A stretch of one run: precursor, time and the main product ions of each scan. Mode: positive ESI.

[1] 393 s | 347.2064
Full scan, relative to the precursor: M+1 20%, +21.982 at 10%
strong (>30%): 84.082 129.106 218.158
medium (5-30%): 60.045 70.066 74.063 102.059 112.021 114.110 115.032 126.093 130.050 147.119 148.069 158.099 171.081 173.098 201.128 210.124 276.152 288.173 347.205

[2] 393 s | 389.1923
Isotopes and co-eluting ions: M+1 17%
strong (>30%): 70.067 158.100 175.127 273.129 389.194
medium (5-30%): 88.040 100.043 112.088 113.074 115.094 116.072 129.059 130.100 155.086 159.077 212.113 213.098 215.077 238.090 255.120 256.102 371.189

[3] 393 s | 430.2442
strong (>30%): 122.073 129.108 186.130 301.121
medium (5-30%): 81.048 84.083 112.043 116.073 123.080 140.963 155.091 156.061 157.072 279.155 297.164 300.132 309.109 315.180 373.152 389.186 412.172 413.140

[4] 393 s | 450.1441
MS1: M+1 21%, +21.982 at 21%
strong (>30%): 126.024 168.036 186.132 252.061 270.072 368.039 430.171
medium (5-30%): 59.931 129.108 136.064 138.015 156.068 157.065 163.065 164.175 179.060 180.043 190.110 288.082 312.076 390.001 437.052

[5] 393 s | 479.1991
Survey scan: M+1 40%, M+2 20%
strong (>30%): 144.108 151.199 179.052 200.053 286.139 307.148 308.107 346.045 385.816 427.177 461.222 479.195
medium (5-30%): 126.030 129.111 130.023 136.063 145.025 180.998 185.017 196.149 201.062 205.904

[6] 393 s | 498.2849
strong (>30%): 498.286
medium (5-30%): 70.068 78.979 83.063 88.895 100.036 112.092 115.089 127.124 146.114 159.074 189.038 201.120 213.123 214.130 219.989 234.831 251.158 286.160 352.050 352.214 365.127

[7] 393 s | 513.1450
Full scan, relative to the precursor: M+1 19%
strong (>30%): 184.078 264.048 360.069
medium (5-30%): 70.063 86.099 87.029 97.033 120.086 136.064 140.843 167.196 169.067 199.035 204.963 206.063 213.121 215.132 231.045 250.108 319.881 378.082 498.296

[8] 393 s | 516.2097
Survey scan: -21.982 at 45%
strong (>30%): 516.210
medium (5-30%): 64.890 101.988 126.033 136.169 155.118 155.857 183.151 184.080 187.030 192.991 207.988 242.099 258.135 264.041 266.718 291.004 312.757 396.162 406.837 454.204 472.295

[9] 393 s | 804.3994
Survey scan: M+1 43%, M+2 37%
strong (>30%): 516.201 804.403
medium (5-30%): 51.948 72.074 93.037 128.112 136.102 191.833 205.013 210.085 223.081 225.126 241.255 267.841 324.829 343.160 349.077 357.195 420.307 618.335 676.789 725.425

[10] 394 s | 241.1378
strong (>30%): 98.978
medium (5-30%): 96.073 97.081 109.083 126.111 153.071 170.101 178.134 196.980
weak (<5%): 40.028 58.070 82.072 84.059 95.065 103.949 107.048 108.885 124.096 125.049 133.079 134.911 150.093

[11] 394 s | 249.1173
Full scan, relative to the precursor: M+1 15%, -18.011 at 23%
strong (>30%): 74.063 84.046 140.074
medium (5-30%): 56.053 70.066 72.082 85.028 98.977 102.061 120.071 130.058 168.114

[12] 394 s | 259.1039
strong (>30%): 87.101 104.110 105.113 125.004
medium (5-30%): 57.073 60.084 61.089 70.067 83.061 84.046 86.103 98.985 126.008 167.072 172.003 184.082 185.082
weak (<5%): 45.037 56.054 62.927 71.076 72.082

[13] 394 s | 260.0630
strong (>30%): 88.041 98.986
medium (5-30%): 42.035 46.067 60.049 70.066 72.086 75.055 84.047 86.095 104.113 105.110 112.086 115.092 116.075 116.988 125.001 126.007 127.009 157.051 163.078 173.026

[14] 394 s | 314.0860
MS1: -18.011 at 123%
strong (>30%): 43.057 48.056 50.027 56.049 70.070 81.056 84.051 88.043 97.052 98.978 99.088 104.108 108.880 133.086 137.048 182.083 186.072 190.122 194.039 215.122 219.033 242.930

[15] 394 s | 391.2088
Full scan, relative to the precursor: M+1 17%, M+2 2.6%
strong (>30%): 391.207
medium (5-30%): 60.046 70.067 112.091 115.088 116.078 130.063 149.024 158.097 175.127 199.075 227.120 245.130 356.171 373.198
weak (<5%): 210.095 228.102 262.161 296.145 313.175 355.190 361.198

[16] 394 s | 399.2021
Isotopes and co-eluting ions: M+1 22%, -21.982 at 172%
strong (>30%): 70.067 102.057 155.088 250.099 284.136
medium (5-30%): 97.033 116.073 127.090 136.064 175.125 227.108 245.130 256.136 271.099 302.156 340.930 391.207 399.205
weak (<5%): 60.058 112.092 141.070 158.099

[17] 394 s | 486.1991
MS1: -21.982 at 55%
strong (>30%): 486.198
medium (5-30%): 70.068 116.072 136.066 155.084 173.098 177.115 208.112 209.981 250.108 258.115 266.082 271.099 272.173 284.129 353.061 358.133 366.156 371.181 468.321 469.173 469.310

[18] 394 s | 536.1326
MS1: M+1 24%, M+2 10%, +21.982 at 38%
strong (>30%): 258.060 260.083 281.057 333.084 358.061 415.048 433.094 486.182 503.129
medium (5-30%): 73.050 76.042 147.077 151.056 158.033 174.024 204.049 207.037 208.071 221.095 223.070 277.050 299.071

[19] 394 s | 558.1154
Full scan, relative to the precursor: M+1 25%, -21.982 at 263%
strong (>30%): 458.097 558.123
medium (5-30%): 70.075 86.099 158.835 169.087 180.098 204.037 206.051 211.027 211.152 258.065 260.080 277.031 281.060 295.355 299.069 314.046 322.076 330.123 333.036 501.095

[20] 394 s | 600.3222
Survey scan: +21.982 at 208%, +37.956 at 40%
strong (>30%): 316.164
medium (5-30%): 143.085 169.104 214.123 257.176 285.170 308.097 350.096 382.233 387.209 453.261 558.119
weak (<5%): 70.055 117.088 127.072 157.998 213.090 242.118 258.112 259.892 277.043 283.142

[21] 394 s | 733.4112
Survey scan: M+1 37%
strong (>30%): 733.403
medium (5-30%): 73.953 132.058 144.922 157.116 184.072 214.127 285.162 316.171 355.248 392.812 394.415 402.213 402.985 419.394 512.732 530.284 537.271 600.330 609.386 613.295 635.336

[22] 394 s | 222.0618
strong (>30%): 98.978
medium (5-30%): 58.891
weak (<5%): 42.016 54.991 67.057 69.003 70.067 84.050 85.033 87.037 88.024 96.998 98.063 102.054 122.079 140.075 148.053 169.067 176.119 190.091 201.018 205.128

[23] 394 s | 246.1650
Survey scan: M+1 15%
strong (>30%): 44.051 70.066
medium (5-30%): 60.057 71.069 112.091 114.069 115.091 116.071 130.103 158.100 175.129 229.139
weak (<5%): 72.080 84.085 95.062 98.979 157.117 170.084 187.118 211.119 246.167

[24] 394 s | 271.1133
strong (>30%): 110.072
medium (5-30%): 70.070 71.013 83.061 93.048 112.088 116.074 124.089 130.102 134.063 152.075 156.080 158.098 229.135 246.158
weak (<5%): 50.066 58.010 73.046 86.070 92.056 95.062 108.014

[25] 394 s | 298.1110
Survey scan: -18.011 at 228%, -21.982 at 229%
strong (>30%): 61.010 110.076 123.053 136.067 151.056 165.099 169.065 193.112 239.123 253.084
medium (5-30%): 46.065 81.059 84.038 95.072 104.991 116.029 130.050 134.045 137.132 152.042 166.078 170.046

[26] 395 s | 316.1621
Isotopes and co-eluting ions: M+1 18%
strong (>30%): 70.067 141.103
medium (5-30%): 148.060 153.073 169.105 219.104 239.116
weak (<5%): 40.962 81.035 95.054 102.058 106.081 119.159 123.091 134.028 142.108 159.051 185.819 196.076 208.083 237.009 239.936

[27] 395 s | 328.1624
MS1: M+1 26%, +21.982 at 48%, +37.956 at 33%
strong (>30%): 70.065
medium (5-30%): 63.052 88.040 98.983 110.073 116.073 126.060 133.060 138.062 145.038 156.073 171.087 185.096 196.074 199.074 209.123 213.137 231.105 236.135 264.123 265.093 310.058

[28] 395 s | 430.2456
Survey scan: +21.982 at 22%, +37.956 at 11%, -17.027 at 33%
strong (>30%): 122.076 129.105 186.131
medium (5-30%): 70.067 84.081 102.056 116.071 123.077 147.118 155.084 156.062 157.066 179.067 212.110 213.090 244.185 267.158 279.152 297.164 300.124 301.126 315.182

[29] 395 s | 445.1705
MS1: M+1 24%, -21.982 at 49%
strong (>30%): 129.106 445.177
medium (5-30%): 70.070 84.088 123.055 130.106 143.035 156.087 157.065 162.949 168.023 186.126 200.147 201.150 226.079 243.101 325.115 341.031 358.128 427.168 430.177 432.863

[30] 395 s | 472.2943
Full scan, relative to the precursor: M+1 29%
strong (>30%): 129.105 183.152 262.144 472.288
medium (5-30%): 70.066 84.081 147.121 211.152 226.130 244.138 326.180 339.173 344.210 357.192 374.048 375.242 383.159 385.220 445.174
weak (<5%): 53.078 86.060 130.092

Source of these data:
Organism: Homo sapiens
MS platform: ABI Sciex 6600 TripleTOF
Study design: Untargeted metabolomics of MCF-7 breast cancer cells comparing control cells with YEATS4 knockdown cells. The study tests how this histone crotonylation reader affects fatty acid metabolism. Pooled QC samples were also run.
Run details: material: breast cancer cells; genotype: wild type; strain: MCF-7; chromatography: Reversed phase; ACQUITY UPLC BEH Amide (100 x 2.1mm,1.7um)
Title: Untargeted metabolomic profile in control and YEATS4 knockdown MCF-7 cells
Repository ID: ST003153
